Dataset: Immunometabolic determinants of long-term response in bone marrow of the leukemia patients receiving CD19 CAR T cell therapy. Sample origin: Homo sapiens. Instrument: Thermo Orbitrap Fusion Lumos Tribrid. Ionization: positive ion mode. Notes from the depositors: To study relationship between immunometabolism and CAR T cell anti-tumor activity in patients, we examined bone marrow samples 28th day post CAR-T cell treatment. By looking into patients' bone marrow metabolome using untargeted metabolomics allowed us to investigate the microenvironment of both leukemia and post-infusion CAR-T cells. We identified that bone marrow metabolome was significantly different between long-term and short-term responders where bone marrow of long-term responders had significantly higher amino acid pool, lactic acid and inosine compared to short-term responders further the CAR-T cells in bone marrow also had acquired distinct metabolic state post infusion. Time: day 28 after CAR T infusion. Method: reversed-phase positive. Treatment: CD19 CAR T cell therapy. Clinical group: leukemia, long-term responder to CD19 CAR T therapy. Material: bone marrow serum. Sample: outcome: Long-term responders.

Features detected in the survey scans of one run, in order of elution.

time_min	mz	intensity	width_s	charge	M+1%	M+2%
13.54	304.892	8.7e5	19	-	-	-
13.56	130.008	9.1e5	35	-	-	-
13.57	100.510	3.0e6	12	-	-	-
13.57	114.971	9.4e5	11	-	-	-
13.57	114.964	7.8e5	23	-	-	-
13.59	155.994	6.7e5	13	-	-	-
13.60	149.956	1.0e6	22	-	-	-
13.60	167.982	6.4e5	48	-	-	-
13.62	239.889	5.7e5	22	-	-	-
13.66	125.986	1.7e6	4	-	-	-
13.66	116.962	1.3e6	15	-	-	-
13.66	114.971	1.2e6	5	-	-	-
13.68	184.961	7.7e5	52	-	-	-
13.68	280.915	7.9e5	22	-	-	-
13.69	158.003	2.2e6	97	-	-	-
13.69	114.971	1.1e6	3	-	-	-
13.74	254.916	7.9e5	23	-	-	-
13.77	172.956	1.8e6	5	-	-	-
13.78	100.510	1.7e6	22	-	-	-
13.78	115.964	1.5e6	15	-	-	-
13.78	285.909	8.4e5	22	-	-	-
13.80	225.912	8.2e5	16	-	-	-
13.81	284.911	1.2e6	22	-	-	-
13.81	249.913	6.7e5	16	-	-	-
13.82	353.833	2.1e6	6	-	-	-
13.82	253.908	1.1e6	12	1	16	-
13.82	256.892	8.7e5	11	-	-	-
13.82	259.894	8.4e5	22	-	-	-
13.83	241.884	4.9e6	22	-	-	-
13.83	286.882	1.5e6	11	1	12	-
13.83	266.938	9.6e5	14	-	-	-
13.83	354.841	8.8e5	11	1	34	45
13.83	429.734	7.5e5	8	-	-	-
13.85	111.968	1.1e6	6	-	-	-
13.85	331.885	7.0e5	20	-	-	-
13.85	370.835	6.8e5	20	1	17	-
13.86	114.971	1.3e6	9	-	-	-
13.88	159.965	1.2e6	64	-	-	-
13.88	148.977	8.5e5	25	-	-	-
13.88	204.967	5.9e5	48	-	-	-
13.89	126.972	2.0e6	12	-	-	-
13.89	200.972	2.0e6	91	-	-	-
13.89	125.986	1.6e6	6	-	-	-
13.90	140.982	6.3e5	8	-	-	-
13.91	116.962	7.6e5	6	-	-	-
13.92	199.988	3.1e6	50	-	-	-
13.93	125.986	1.4e6	2	-	-	-
13.93	159.962	8.1e5	60	-	-	-
13.93	146.961	6.4e5	64	-	-	-
13.94	114.971	1.6e6	5	-	-	-
13.94	112.019	7.3e5	5	-	-	-
13.95	130.966	4.9e6	75	-	-	-
13.95	156.966	2.6e6	61	-	-	-
13.95	164.994	1.8e6	66	-	-	-
13.95	130.008	8.1e5	3	-	-	-
13.96	171.993	3.5e6	54	-	-	-
13.96	173.989	7.0e5	48	-	-	-
13.98	176.972	2.1e6	53	-	-	-
13.98	138.986	8.3e5	10	-	-	-
13.99	236.939	2.1e6	65	-	-	-
13.99	303.884	1.9e6	23	-	-	-
13.99	114.971	1.5e6	8	-	-	-
13.99	126.136	7.4e5	51	-	-	-
13.99	275.889	7.3e5	25	-	-	-
14.01	163.998	5.9e5	60	-	-	-
14.03	143.040	1.1e6	95	-	-	-
14.03	115.964	1.1e6	34	-	-	-
14.03	162.002	6.2e5	30	-	-	-
14.04	111.020	1.8e6	2	-	-	-
14.04	110.020	1.1e6	3	-	-	-
14.04	189.997	6.9e5	68	-	-	-
14.04	140.982	9.6e5	6	-	-	-
14.04	130.008	8.9e5	12	-	-	-
14.05	111.984	2.1e6	3	-	-	-
14.05	116.962	7.4e5	8	-	-	-
14.07	148.977	9.2e5	8	-	-	-
14.08	111.984	1.9e6	4	-	-	-
14.08	126.972	1.4e6	10	-	-	-
14.08	140.982	1.0e6	5	-	-	-
14.13	114.971	1.3e6	3	-	-	-
14.13	271.873	6.9e5	63	-	-	-
14.13	161.003	6.6e5	62	-	-	-
14.15	100.011	1.3e6	23	-	-	-
14.17	188.998	7.3e5	64	-	-	-
14.18	114.971	1.1e6	3	-	-	-
14.20	140.982	1.3e6	5	-	-	-
14.22	153.998	1.5e6	68	1	5	-
14.22	114.971	1.2e6	3	-	-	-
14.22	148.977	8.4e5	6	-	-	-
14.23	126.136	7.4e5	3	-	-	-
14.24	125.986	1.6e6	5	-	-	-
14.25	140.982	1.1e6	2	-	-	-
14.25	111.020	1.0e6	10	-	-	-
14.27	114.971	1.2e6	3	-	-	-
14.27	126.972	1.2e6	14	-	-	-
14.28	139.988	1.4e6	7	-	-	-
14.30	126.136	7.3e5	10	-	-	-
14.32	139.987	1.4e6	8	-	-	-
14.32	114.971	1.0e6	2	-	-	-
14.34	148.977	7.9e5	7	-	-	-
14.35	130.008	9.2e5	15	-	-	-
14.35	162.002	6.4e5	31	-	-	-
14.36	114.971	1.2e6	25	-	-	-
14.36	149.966	1.2e6	64	-	-	-
14.45	140.982	1.5e6	13	-	-	-
14.45	130.008	8.9e5	7	-	-	-
14.48	148.977	7.0e5	4	-	-	-
14.49	217.105	8.7e5	59	-	-	-
14.52	111.020	5.7e5	19	-	-	-
14.54	148.977	6.6e5	23	-	-	-
14.55	140.982	1.5e6	5	-	-	-
14.57	125.986	1.6e6	6	-	-	-
14.61	126.136	7.0e5	5	-	-	-
14.62	125.986	1.6e6	7	-	-	-
14.63	115.964	7.7e5	12	-	-	-
14.67	126.136	7.4e5	4	-	-	-
14.74	140.982	1.7e6	11	-	-	-
14.74	125.986	1.5e6	3	-	-	-
14.77	125.986	1.6e6	3	-	-	-
14.79	126.136	7.6e5	17	-	-	-
14.81	140.982	1.8e6	5	1	9	-
14.81	114.971	9.1e5	10	-	-	-
14.82	217.960	8.4e5	37	-	-	-
14.83	167.977	3.8e6	62	-	-	-
14.84	138.986	2.1e6	45	-	-	-
14.84	125.986	1.6e6	6	-	-	-
14.84	115.964	6.7e5	6	-	-	-
14.86	116.966	9.3e5	24	-	-	-
14.86	181.993	7.3e5	63	-	-	-
14.88	141.978	2.9e6	44	1	2	-
14.90	195.123	1.8e6	68	-	-	-
14.91	239.149	7.0e5	63	-	-	-
14.91	143.034	6.2e5	56	-	-	-
14.96	124.087	1.0e6	4	-	-	-
